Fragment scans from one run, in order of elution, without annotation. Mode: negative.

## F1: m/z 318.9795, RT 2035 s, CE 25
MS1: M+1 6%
[118.9923,15];[168.9893,40];[169.9930,2];[202.0499,9];[202.0788,100];[202.1010,9];[318.9799,25]

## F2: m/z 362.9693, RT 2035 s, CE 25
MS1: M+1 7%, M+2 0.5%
[118.9922,6];[168.9893,25];[202.0788,100];[202.1010,9];[202.1076,6];[318.9798,40]

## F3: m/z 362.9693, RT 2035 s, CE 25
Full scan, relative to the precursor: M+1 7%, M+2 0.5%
[168.9893,5];[202.0501,8];[202.0788,100];[202.1012,10];[202.1145,3];[318.9794,3]

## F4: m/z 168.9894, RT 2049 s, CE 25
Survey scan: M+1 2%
[68.6371,10];[72.9068,10];[74.7061,10];[87.0452,10];[102.6985,9];[168.9894,100]

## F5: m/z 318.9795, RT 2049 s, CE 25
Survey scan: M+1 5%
[118.9923,20];[168.9893,45];[202.0788,100];[202.1011,11];[202.1076,5];[202.1136,4];[202.8868,3];[318.9797,22]

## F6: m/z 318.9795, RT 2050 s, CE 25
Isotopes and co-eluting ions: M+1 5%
[118.9923,17];[168.9893,70];[169.9927,4];[202.0383,4];[202.0788,100];[202.1010,9];[202.1075,6];[202.8885,3];[318.9798,90]

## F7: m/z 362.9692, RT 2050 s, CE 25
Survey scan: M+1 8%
[118.9923,3];[168.9893,13];[202.0428,3];[202.0505,7];[202.0788,100];[202.1012,11];[202.1074,5];[202.1131,2];[318.9801,11]

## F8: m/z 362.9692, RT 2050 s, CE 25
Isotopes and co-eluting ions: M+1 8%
[118.9922,8];[168.9893,16];[202.0388,3];[202.0429,4];[202.0788,100];[202.1010,9];[202.1077,6];[202.1133,2];[202.8873,2];[318.9801,5]

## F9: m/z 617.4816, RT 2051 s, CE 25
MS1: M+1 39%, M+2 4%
[202.0788,100];[202.1012,10];[202.1137,3];[202.8872,3];[363.1855,5];[531.3740,6];[601.4524,5];[617.4839,4]

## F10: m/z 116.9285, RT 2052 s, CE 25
[62.0770,10];[73.0115,10];[73.0291,24];[99.9255,56];[116.9283,100]

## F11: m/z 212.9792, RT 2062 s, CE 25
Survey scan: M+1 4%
[202.0379,4];[202.0499,10];[202.0788,100];[202.1010,10];[202.8871,3]

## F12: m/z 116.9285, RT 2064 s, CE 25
[75.9202,8];[99.9254,56];[104.9001,9];[116.9283,100]

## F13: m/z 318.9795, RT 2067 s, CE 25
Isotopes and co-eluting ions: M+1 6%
[118.9923,11];[168.9893,27];[202.0788,100];[202.1011,10];[202.1138,2];[202.8871,2];[318.9799,24]

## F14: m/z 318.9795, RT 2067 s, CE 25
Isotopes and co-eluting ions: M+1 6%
[118.9923,13];[150.9382,2];[168.9893,36];[202.0501,9];[202.0788,100];[202.1012,11];[202.1138,2];[202.8866,2];[318.9800,6]

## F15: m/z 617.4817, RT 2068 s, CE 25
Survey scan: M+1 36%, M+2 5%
[202.0386,5];[202.0424,3];[202.0502,6];[202.0788,100];[202.1013,9];[202.1079,5];[202.1133,4];[202.8864,3]

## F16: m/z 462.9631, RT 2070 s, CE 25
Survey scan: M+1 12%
[202.0445,5];[202.0499,8];[202.0788,100];[202.1012,11];[202.1073,4];[202.8859,2];[418.9743,4]

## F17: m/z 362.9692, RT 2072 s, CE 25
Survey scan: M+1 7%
[118.9923,9];[168.9893,29];[202.0443,4];[202.0788,100];[202.1010,9];[202.1074,4];[202.1140,2];[202.8872,3];[318.9800,11]

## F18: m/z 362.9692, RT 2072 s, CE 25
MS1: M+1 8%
[118.9922,6];[168.9893,19];[202.0257,2];[202.0788,100];[202.1012,9];[202.1137,3];[318.9800,10]

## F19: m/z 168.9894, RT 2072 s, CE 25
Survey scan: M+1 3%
[55.8353,41];[56.5749,60];[81.7112,55];[84.2617,44];[90.3254,46];[145.7033,54];[147.7793,56];[152.8445,51];[168.9893,100]

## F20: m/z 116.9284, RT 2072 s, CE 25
[62.0140,11];[69.0975,11];[73.0291,34];[83.0935,10];[99.9255,90];[107.9279,12];[116.9282,100]

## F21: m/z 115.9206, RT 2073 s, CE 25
[52.5831,8];[59.3505,7];[59.5246,7];[64.7459,8];[90.3405,8];[99.9254,100];[115.9204,81]

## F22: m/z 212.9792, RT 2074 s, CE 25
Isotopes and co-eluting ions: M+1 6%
[202.0444,4];[202.0788,100];[202.1012,10];[202.1075,4];[202.8888,2]

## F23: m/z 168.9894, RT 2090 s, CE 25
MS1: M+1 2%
[61.9211,32];[69.8239,35];[72.6925,29];[73.8633,28];[74.7652,30];[77.3947,33];[81.9910,36];[85.3065,37];[100.8334,30];[116.5351,37];[123.1828,34];[125.3048,40];[168.9895,100]

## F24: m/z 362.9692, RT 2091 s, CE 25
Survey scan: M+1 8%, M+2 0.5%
[118.9923,15];[168.9893,43];[202.0788,100];[202.1013,12];[202.1074,6];[202.1198,2];[202.8875,4];[318.9798,67];[319.9827,5]

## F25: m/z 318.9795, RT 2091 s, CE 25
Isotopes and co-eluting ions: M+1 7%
[118.9923,50];[168.9893,100];[202.0788,70];[202.1011,7];[202.1075,4];[202.8858,3];[318.9798,89]

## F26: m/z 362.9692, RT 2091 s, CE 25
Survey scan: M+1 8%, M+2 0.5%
[118.9923,8];[150.9352,2];[168.9893,26];[202.0499,8];[202.0788,100];[202.1012,11];[202.1138,3];[318.9800,20]

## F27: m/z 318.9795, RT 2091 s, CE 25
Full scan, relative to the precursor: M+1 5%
[118.9924,23];[168.9893,66];[169.9928,2];[202.0788,100];[202.1006,10];[202.1075,4];[202.1137,4];[318.9798,26]

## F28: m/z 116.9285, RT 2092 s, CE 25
[55.0465,8];[73.0291,19];[99.9255,67];[111.0097,8];[116.9282,100]

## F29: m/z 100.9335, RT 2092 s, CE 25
[55.0448,5];[85.9298,6];[100.9333,100]

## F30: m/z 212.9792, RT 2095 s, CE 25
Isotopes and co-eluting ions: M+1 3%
[201.0719,2];[202.0788,100];[202.1012,11];[202.1137,3]

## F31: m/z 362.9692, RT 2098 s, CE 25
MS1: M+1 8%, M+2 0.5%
[118.9925,11];[168.9894,32];[202.0432,4];[202.0788,100];[202.1010,10];[202.1075,5];[318.9795,40];[319.9832,2]

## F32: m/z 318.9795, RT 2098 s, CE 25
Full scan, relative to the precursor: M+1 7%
[118.9923,44];[168.9893,100];[202.0434,5];[202.0788,92];[202.1009,10];[202.1075,5];[202.1200,2];[202.8881,3];[318.9798,46]

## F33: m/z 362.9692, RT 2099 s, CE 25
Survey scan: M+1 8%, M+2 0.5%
[118.9923,13];[168.9893,20];[202.0445,5];[202.0499,8];[202.0788,100];[202.1011,10];[202.1074,4];[318.9800,7]

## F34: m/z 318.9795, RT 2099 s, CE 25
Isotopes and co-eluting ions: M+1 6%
[118.9923,17];[168.9893,43];[202.0788,100];[202.0961,13];[202.1006,9];[202.1075,6];[202.8879,2];[318.9797,27]

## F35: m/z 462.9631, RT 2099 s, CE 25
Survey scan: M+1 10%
[150.9368,2];[202.0499,9];[202.0788,100];[202.1011,11];[202.8881,4]

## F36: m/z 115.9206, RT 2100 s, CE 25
[62.0007,7];[99.1263,8];[99.9255,44];[115.9204,100]

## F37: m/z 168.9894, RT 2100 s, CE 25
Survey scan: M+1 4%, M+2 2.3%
[51.8118,8];[61.1729,8];[66.7742,8];[92.6794,8];[123.3909,8];[148.4299,10];[150.6162,9];[168.9893,100]

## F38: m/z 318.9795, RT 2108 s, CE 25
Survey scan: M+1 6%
[118.9923,43];[168.9893,100];[202.0788,52];[202.1011,6];[202.1074,3];[318.9798,56]

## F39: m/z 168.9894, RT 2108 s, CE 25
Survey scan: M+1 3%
[56.0666,7];[97.9030,7];[150.9382,13];[168.9893,100]

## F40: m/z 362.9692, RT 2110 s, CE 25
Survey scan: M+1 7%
[118.9923,34];[168.9893,100];[169.9930,2];[202.0788,81];[202.0959,10];[202.1010,8];[202.1075,5];[318.9798,46]

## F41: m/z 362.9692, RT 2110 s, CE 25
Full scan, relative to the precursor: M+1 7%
[118.9923,24];[168.9893,74];[169.9928,3];[202.0788,100];[202.0962,13];[202.1006,10];[202.1074,5];[202.1140,2];[318.9798,81];[319.9832,8]

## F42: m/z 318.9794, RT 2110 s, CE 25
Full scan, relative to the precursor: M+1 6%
[118.9923,48];[119.9957,2];[146.9609,2];[168.9893,100];[169.9927,6];[174.9561,3];[202.0788,56];[202.1012,6];[202.1074,4];[318.9797,61]

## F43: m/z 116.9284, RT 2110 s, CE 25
[60.8909,1];[73.0291,20];[79.0718,1];[99.9255,53];[113.9160,2];[116.9282,100]

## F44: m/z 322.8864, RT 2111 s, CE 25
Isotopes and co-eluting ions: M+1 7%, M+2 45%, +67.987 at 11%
[102.9333,4];[146.9609,4];[150.9402,2];[174.9560,5];[202.0444,5];[202.0499,7];[202.0788,100];[202.1011,11];[202.1074,4];[202.1189,2];[202.8889,4]

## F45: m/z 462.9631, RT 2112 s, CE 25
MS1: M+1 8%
[168.9894,3];[202.0445,6];[202.0499,7];[202.0788,100];[202.1010,10];[202.1074,4];[202.1195,2];[218.9865,3];[418.9748,5]

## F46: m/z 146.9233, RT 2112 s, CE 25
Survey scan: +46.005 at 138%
[51.3114,70];[67.5109,76];[70.3469,86];[73.4109,78];[73.7578,80];[82.6723,100];[92.2434,83];[112.8339,79];[116.5148,79];[139.9807,86]

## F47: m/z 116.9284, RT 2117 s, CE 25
[73.0291,17];[99.0085,2];[99.9255,53];[100.9257,1];[116.9282,100]

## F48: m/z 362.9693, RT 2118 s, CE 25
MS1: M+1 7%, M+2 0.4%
[118.9923,30];[168.9893,100];[169.9926,3];[202.0788,41];[202.1012,5];[202.1074,2];[318.9798,77];[319.9831,5]

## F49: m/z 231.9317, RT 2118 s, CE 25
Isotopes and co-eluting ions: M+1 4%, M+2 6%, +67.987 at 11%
[129.9361,2];[150.9399,2];[175.9416,3];[187.9415,3];[202.0500,10];[202.0788,100];[202.1011,10];[202.1136,3];[202.8847,2]

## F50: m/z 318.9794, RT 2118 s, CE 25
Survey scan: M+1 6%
[118.9923,43];[168.9893,100];[202.0788,15];[318.9798,71]

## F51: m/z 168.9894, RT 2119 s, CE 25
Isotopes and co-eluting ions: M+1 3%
[59.0766,4];[61.9879,4];[101.0181,4];[150.9376,6];[168.9893,100]

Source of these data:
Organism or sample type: Homo sapiens
Acquired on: Thermo Fisher Scientific Orbitrap Fusion
Extract: methanol
Material: infant stool
Clinical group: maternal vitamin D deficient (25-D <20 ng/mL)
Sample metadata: chromatography: Reversed phase; Phenomenex Luna C18 (100 mm x 1 mm, 3-micron, 100 angstrom Pore); sample source: Infant Stool MS Ionization; vitamin d status: Low
Data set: Maternal Vitamin D Status Influences Neuroactive Metabolites in Breast Milk and Shapes the Infant Gut Metabolome
